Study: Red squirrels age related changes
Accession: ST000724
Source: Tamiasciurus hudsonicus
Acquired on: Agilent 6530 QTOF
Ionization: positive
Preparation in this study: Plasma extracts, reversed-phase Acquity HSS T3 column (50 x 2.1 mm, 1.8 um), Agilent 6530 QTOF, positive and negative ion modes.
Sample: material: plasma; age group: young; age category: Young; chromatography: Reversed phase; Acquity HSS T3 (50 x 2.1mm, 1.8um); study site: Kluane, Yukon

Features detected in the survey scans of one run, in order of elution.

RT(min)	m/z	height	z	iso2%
13.00	406.219	2.8e3	2	-
13.01	197.115	3.7e3	-	-
13.01	139.112	3.7e3	-	-
13.08	166.086	7.2e3	-	-
13.17	355.141	5.1e3	1	-
13.18	314.234	9.9e3	1	-
13.18	185.118	5.9e3	1	-
13.18	225.111	1.2e4	1	-
13.18	409.183	2.8e3	-	-
13.23	139.965	3.0e3	-	-
13.28	202.144	4.0e3	-	-
13.29	245.070	3.0e3	-	-
13.30	224.127	4.9e3	-	-
13.32	166.087	8.9e3	-	-
13.33	499.312	3.2e3	1	-
13.33	521.294	6.4e3	1	-
13.33	516.339	4.8e3	1	-
13.34	184.991	4.8e3	-	-
13.37	288.126	4.1e3	1	-
13.41	433.241	5.2e3	-	-
13.44	422.129	5.7e3	2	-
13.45	423.125	2.8e3	2	-
13.47	184.991	5.0e3	-	-
13.49	143.990	2.6e3	-	-
13.50	97.969	6.8e3	-	-
13.50	287.176	3.0e3	1	-
13.58	389.231	3.3e3	1	-
13.59	361.202	9.6e3	1	7
13.60	383.184	4.3e3	1	-
13.69	214.090	8.1e3	1	-
13.70	236.071	1.2e4	-	-
13.71	223.131	5.3e3	-	-
13.72	422.128	8.9e3	2	-
13.73	189.023	5.6e3	1	-
13.73	395.083	3.3e3	-	-
13.73	165.091	2.8e3	-	-
13.73	227.068	2.7e3	-	-
13.74	230.049	1.7e4	1	-
13.74	151.076	1.3e4	1	-
13.74	339.092	1.2e4	1	-
13.74	380.117	1.1e4	1	-
13.74	235.028	7.5e3	-	-
13.74	190.563	6.9e3	2	-
13.74	287.048	6.5e3	1	-
13.74	276.055	5.9e3	-	-
13.74	396.090	5.0e3	1	-
13.74	253.066	4.6e3	-	-
13.74	489.160	3.5e3	1	-
13.74	355.062	3.5e3	-	-
13.74	245.084	3.1e3	2	-
13.74	271.077	3.0e3	-	-
13.74	277.041	1.3e4	1	-
13.74	97.988	9.5e3	-	-
13.74	139.019	6.4e3	-	-
13.74	136.043	6.2e3	-	-
13.74	357.129	5.1e3	1	-
13.74	134.065	2.6e3	-	-
13.74	354.057	2.6e3	-	-
13.75	209.115	9.7e3	1	-
13.76	180.102	4.7e3	-	-
13.76	187.133	4.6e3	-	-
13.77	211.130	3.7e3	-	-
13.78	332.189	2.7e3	1	-
13.79	560.366	5.7e3	1	6
13.79	543.338	3.1e3	1	-
13.79	565.320	6.6e3	1	9
13.87	184.991	5.2e3	-	-
13.92	185.117	7.0e3	-	-
13.93	225.111	1.5e4	1	-
13.93	477.268	6.6e3	1	7
13.93	472.312	5.0e3	-	-
13.95	348.238	2.8e3	-	-
14.04	747.408	5.4e3	1	24
14.06	223.130	3.6e3	-	-
14.09	253.142	1.5e4	1	-
14.09	213.149	9.3e3	1	-
14.13	188.201	1.2e4	1	-
14.19	609.346	5.5e3	1	7
14.19	604.391	5.0e3	1	13
14.19	587.364	2.9e3	1	-
14.22	149.003	3.2e3	-	-
14.25	422.631	3.5e3	1	-
14.28	422.130	6.0e3	1	-
14.31	186.985	2.6e3	-	-
14.34	241.142	7.6e3	1	-
14.34	209.116	4.1e3	-	-
14.34	516.337	6.1e3	-	-
14.34	212.165	4.8e3	-	-
14.34	223.130	3.5e3	-	-
14.34	459.281	3.1e3	1	-
14.35	521.294	8.4e3	-	-
14.35	230.176	4.6e3	-	-
14.36	237.112	4.0e3	-	-
14.36	179.106	2.7e3	-	-
14.37	231.143	1.1e4	1	7
14.37	252.158	5.7e3	-	-
14.45	163.112	1.3e4	1	-
14.48	107.029	3.4e3	-	-
14.50	422.130	4.1e3	2	-
14.56	653.371	4.4e3	1	13
14.56	648.416	4.0e3	1	-
14.59	213.147	5.7e3	-	-
14.59	379.212	5.0e3	1	-
14.63	143.991	2.6e3	-	-
14.65	214.180	9.7e3	-	-
14.65	268.188	9.2e3	1	-
14.65	253.142	6.2e3	-	-
14.66	236.163	6.0e3	-	-
14.67	422.129	4.0e3	2	-
14.69	475.196	3.6e3	1	-
14.72	261.111	1.2e4	1	-
14.74	566.324	2.7e3	1	-
14.75	560.365	7.1e3	-	-
14.75	503.309	3.2e3	-	-
14.79	565.320	8.6e3	-	-
14.81	245.079	1.2e4	1	-
14.81	191.164	6.3e3	-	-
14.81	223.099	5.0e3	-	-
14.82	149.021	8.5e3	-	-
14.82	59.050	4.1e3	-	-
14.82	265.107	2.9e3	-	-
14.83	115.112	3.4e3	-	-
14.84	405.253	8.1e3	1	-
14.84	74.097	3.1e3	-	-
14.84	119.050	3.1e3	1	-
14.85	238.178	9.8e3	-	-
14.85	216.196	8.4e3	1	-
14.89	360.194	3.2e3	2	-
14.89	697.400	2.9e3	1	-
15.09	199.134	6.8e3	-	-
15.09	239.126	1.5e4	1	-
15.09	168.985	2.6e3	-	-
15.10	609.347	7.0e3	-	-
15.14	233.153	4.2e3	-	-
15.14	604.391	5.7e3	1	-
15.14	547.334	2.9e3	-	-
15.14	363.217	2.6e3	1	-
15.16	245.079	1.8e4	1	-
15.16	177.055	6.4e3	1	-
15.16	235.132	4.4e3	-	-
15.16	223.101	3.9e3	-	-
15.18	143.960	6.3e3	-	-
15.19	379.728	2.6e3	2	-
15.20	382.207	4.1e3	2	-
15.21	213.149	1.8e4	1	-
15.22	155.571	6.2e3	-	-
15.22	347.187	4.8e3	1	18
15.22	135.057	3.0e3	-	-
15.23	361.202	4.1e3	-	-
15.23	231.159	2.8e3	-	-
15.24	315.112	3.1e3	-	-
15.27	186.985	2.7e3	-	-
15.31	296.212	1.0e4	1	-
15.33	369.153	1.7e4	1	-
15.33	187.095	2.6e3	-	-
15.34	279.159	2.8e3	-	-
15.35	344.244	6.5e3	1	-
15.44	180.136	1.5e4	1	-
15.44	338.182	3.1e3	2	-
15.45	255.158	4.5e3	-	-
15.45	168.983	2.9e3	-	-
15.47	648.417	4.6e3	1	-
15.47	401.742	2.9e3	2	-
15.48	653.373	5.5e3	1	-
15.48	223.132	2.6e3	-	-
15.49	328.249	1.2e4	1	6
15.50	143.960	6.9e3	-	-
15.51	271.155	2.9e3	-	-
15.52	316.248	2.8e3	-	-
15.54	303.158	3.6e3	1	-
15.55	295.153	2.8e3	-	-
15.59	391.209	2.6e3	1	22
15.61	347.223	9.2e3	1	13
15.61	369.205	5.4e3	1	-
15.64	225.147	2.8e3	-	-
15.71	251.127	5.0e3	-	-
15.74	302.233	5.5e3	-	-
15.74	357.715	2.9e3	-	-
15.76	692.444	3.3e3	1	15
15.77	697.399	3.7e3	-	-
15.78	360.195	3.5e3	-	-
15.80	315.136	4.0e3	1	-
15.82	252.158	7.8e3	1	-
15.82	230.176	4.1e3	-	-
15.85	235.165	4.1e3	-	-
15.87	145.955	2.7e3	-	-
15.90	172.977	1.3e4	-	-
15.93	255.160	1.6e4	1	29
15.93	272.186	5.2e3	-	-
15.96	237.147	4.4e3	-	-
16.04	379.730	3.1e3	-	-
16.05	382.210	3.6e3	-	-
16.05	140.993	2.6e3	-	-
16.05	245.116	5.2e3	1	-
16.06	271.088	3.6e3	-	-
16.08	223.133	6.6e3	-	-
16.10	295.189	2.7e3	1	-
16.11	277.144	5.0e3	-	-
16.11	255.163	3.8e3	-	-
16.13	207.136	3.7e3	1	-
16.15	197.153	2.9e3	-	-
16.15	237.147	9.1e3	-	-
16.19	571.237	6.1e3	1	-
16.20	274.185	5.7e3	-	-
16.20	186.985	2.8e3	-	-
16.26	404.221	3.4e3	-	-
16.26	143.996	3.1e3	-	-
16.28	348.275	1.0e4	1	-
16.29	401.743	3.2e3	2	-
16.30	143.960	6.9e3	-	-
16.33	149.004	3.1e3	-	-
16.35	515.298	5.9e3	1	9
16.36	421.275	6.1e3	1	11
16.36	183.079	3.4e3	-	-
16.36	403.262	2.7e3	-	-
16.40	777.696	5.8e3	1	-
16.40	139.965	3.6e3	-	-
16.47	252.194	2.9e3	-	-
16.50	479.227	5.6e3	1	-
16.50	249.184	3.7e3	-	-
16.51	281.211	6.7e3	1	-
16.51	457.244	3.1e3	1	-
16.52	426.234	2.7e3	2	-
16.53	211.131	4.7e3	1	-
16.55	153.126	2.6e3	-	-
16.55	376.270	8.3e3	1	-
16.55	171.138	3.3e3	-	-
16.56	153.128	2.6e3	1	-
16.57	277.180	1.3e4	1	-
16.57	299.163	9.0e3	1	-
16.58	193.121	3.7e3	-	-
16.59	186.987	2.7e3	-	-
16.62	143.992	2.8e3	-	-
16.64	387.181	1.0e4	1	-
16.64	404.208	6.1e3	1	-
16.65	290.211	7.7e3	1	-
16.65	139.966	3.3e3	-	-
16.65	330.265	5.6e3	1	-
16.66	186.984	2.7e3	-	-
16.68	223.167	7.0e3	-	-
16.68	289.178	4.0e3	-	-
16.69	249.184	2.7e3	1	-
16.70	237.147	3.9e3	1	-
16.71	335.222	4.0e3	-	-
16.72	235.132	5.8e3	1	-
16.72	213.149	4.4e3	1	-
16.73	195.138	9.2e3	1	-
16.73	227.165	7.4e3	1	-
16.74	253.144	5.1e3	-	-
16.75	393.226	5.2e3	-	-
16.75	263.127	1.1e4	1	-
16.75	271.088	4.2e3	1	-
16.75	240.070	4.2e3	-	-
16.77	401.247	2.9e3	-	-
16.78	194.118	1.5e4	-	-
16.79	201.185	4.9e3	1	-
16.80	183.174	3.0e3	1	-
16.80	142.966	5.8e3	-	-
16.82	197.094	5.1e3	1	-
16.84	129.983	2.7e3	-	-
16.86	110.009	4.6e3	-	-
16.88	257.115	5.5e3	-	-
16.89	279.159	5.3e3	1	-
16.89	235.134	4.1e3	1	-
16.90	143.992	3.4e3	-	-
16.91	182.985	1.2e4	-	-
16.93	206.120	2.7e3	-	-
16.95	353.231	1.0e4	1	-
16.95	288.289	3.8e3	-	-
16.96	295.226	3.2e3	-	-
16.97	140.995	2.6e3	-	-
17.00	169.158	2.7e3	-	-
17.01	367.176	8.9e3	1	-
17.03	279.158	4.7e3	-	-
17.04	239.163	6.3e3	1	-
17.04	174.131	2.6e3	-	-
17.05	313.182	3.1e3	1	-
17.06	199.169	2.7e3	-	-
17.07	237.147	3.5e3	-	-
17.07	140.992	2.9e3	-	-
17.10	267.158	5.9e3	-	-
17.10	348.991	3.4e3	-	-
17.10	350.988	3.2e3	-	-
17.10	143.993	3.2e3	-	-
17.16	257.172	5.1e3	-	-
17.17	223.167	8.8e3	1	-
17.17	201.184	3.8e3	1	-
17.18	143.032	2.6e3	-	-
17.19	274.275	1.0e4	1	-
17.20	295.227	2.8e3	-	-
17.20	426.248	3.3e3	-	-
17.21	259.097	3.0e3	-	-
17.22	143.996	3.4e3	-	-
17.23	199.169	4.0e3	1	-
17.24	239.162	4.9e3	1	-
17.26	259.174	4.9e3	-	-
17.26	207.135	3.8e3	-	-
17.28	309.171	3.9e3	-	-
17.28	185.153	3.2e3	-	-
17.31	193.123	3.4e3	-	-
17.34	143.961	8.0e3	-	-
17.34	149.004	2.8e3	-	-
17.35	371.185	3.1e3	-	-
17.35	349.202	2.9e3	1	-
17.45	168.983	3.6e3	-	-
17.45	283.175	4.7e3	-	-
17.47	333.169	1.8e4	1	-
17.47	311.187	1.4e4	1	-
17.47	223.167	1.2e4	-	-
17.47	230.249	6.7e3	1	-
17.47	201.185	4.5e3	1	-
17.48	183.174	3.7e3	-	-
17.49	134.565	2.8e3	-	-
17.50	273.104	4.0e3	1	-
17.53	217.085	4.9e3	1	-
17.54	158.055	1.4e4	2	-
17.54	149.060	1.1e4	1	-
17.54	234.590	6.0e3	-	-
17.54	279.056	5.2e3	-	-
17.54	137.542	2.9e3	-	-
17.54	312.067	2.7e3	-	-
17.55	326.046	2.7e3	1	-
17.55	193.123	3.1e3	-	-
17.56	186.985	3.2e3	-	-
17.57	140.993	3.0e3	-	-
17.59	277.181	3.9e3	1	-
17.59	249.150	3.6e3	-	-
17.60	290.269	8.4e3	1	-
17.61	274.275	3.1e3	1	-
17.64	372.276	6.9e3	1	-
17.65	143.962	8.0e3	-	-
17.65	412.267	2.8e3	1	-
17.66	409.165	3.0e3	-	-
17.66	405.243	2.6e3	-	-
17.71	172.170	9.6e3	-	-
17.72	307.189	3.4e3	-	-
17.73	237.147	3.1e3	-	-
17.74	541.227	5.5e3	1	-
17.75	249.183	4.4e3	1	-
17.79	251.164	5.7e3	-	-
17.81	113.964	4.4e3	-	-
17.83	344.281	1.3e4	1	-
17.83	279.101	1.0e4	1	-
17.83	295.192	6.6e3	-	-
17.84	317.185	4.7e3	-	-
17.84	225.093	3.8e3	-	-
17.86	357.204	3.6e3	1	-
17.87	230.248	1.4e4	1	-
17.88	231.250	2.7e3	-	-
17.90	389.197	2.9e3	-	-
17.94	550.316	3.4e3	1	-
17.96	269.176	4.8e3	1	-
17.96	405.264	4.5e3	1	-
17.96	143.992	3.3e3	-	-
17.96	140.991	2.7e3	-	-
17.97	291.159	1.3e4	-	-
17.97	251.164	4.9e3	1	21
17.97	344.228	3.2e3	-	-
17.99	221.152	4.0e3	-	-
18.02	435.290	5.8e3	1	-
18.02	453.301	3.4e3	1	-
18.03	820.831	1.8e4	2	-
18.03	824.822	1.5e4	2	-
18.03	820.331	9.9e3	-	-
18.03	828.063	3.6e3	-	-
18.04	820.581	1.6e4	2	-
18.04	824.572	1.5e4	2	-
18.04	828.565	9.1e3	2	-
18.04	824.323	8.3e3	-	-
18.04	519.330	7.8e3	1	-
18.04	828.315	7.7e3	2	-
18.04	409.259	4.9e3	1	-
18.04	659.860	4.4e3	-	-
18.04	660.258	4.1e3	-	-
18.04	479.337	4.1e3	1	-
18.05	368.281	5.6e3	1	-
18.05	660.058	4.2e3	-	-
18.05	158.010	2.9e3	-	-
18.06	356.281	1.5e4	1	-
18.10	280.190	3.6e3	-	-
18.10	550.316	3.2e3	1	-
18.11	351.216	4.0e3	1	-
18.12	231.136	4.2e3	1	-
18.13	344.280	9.6e3	1	-
18.14	566.354	1.0e4	1	9
18.14	267.160	6.1e3	-	-
18.14	227.167	2.9e3	-	-
18.15	111.117	2.6e3	-	-
18.16	241.177	3.2e3	1	-
18.16	129.127	2.7e3	-	-
18.16	269.210	2.6e3	-	-
18.16	281.175	3.6e3	-	-
18.17	126.977	9.8e3	-	-
18.17	309.204	8.4e3	-	-
18.19	251.164	4.3e3	1	-
18.26	648.149	3.1e3	1	-
18.26	225.147	6.8e3	1	-
18.26	297.188	3.2e3	-	-
18.29	140.994	2.9e3	-	-
18.30	155.143	4.2e3	1	-
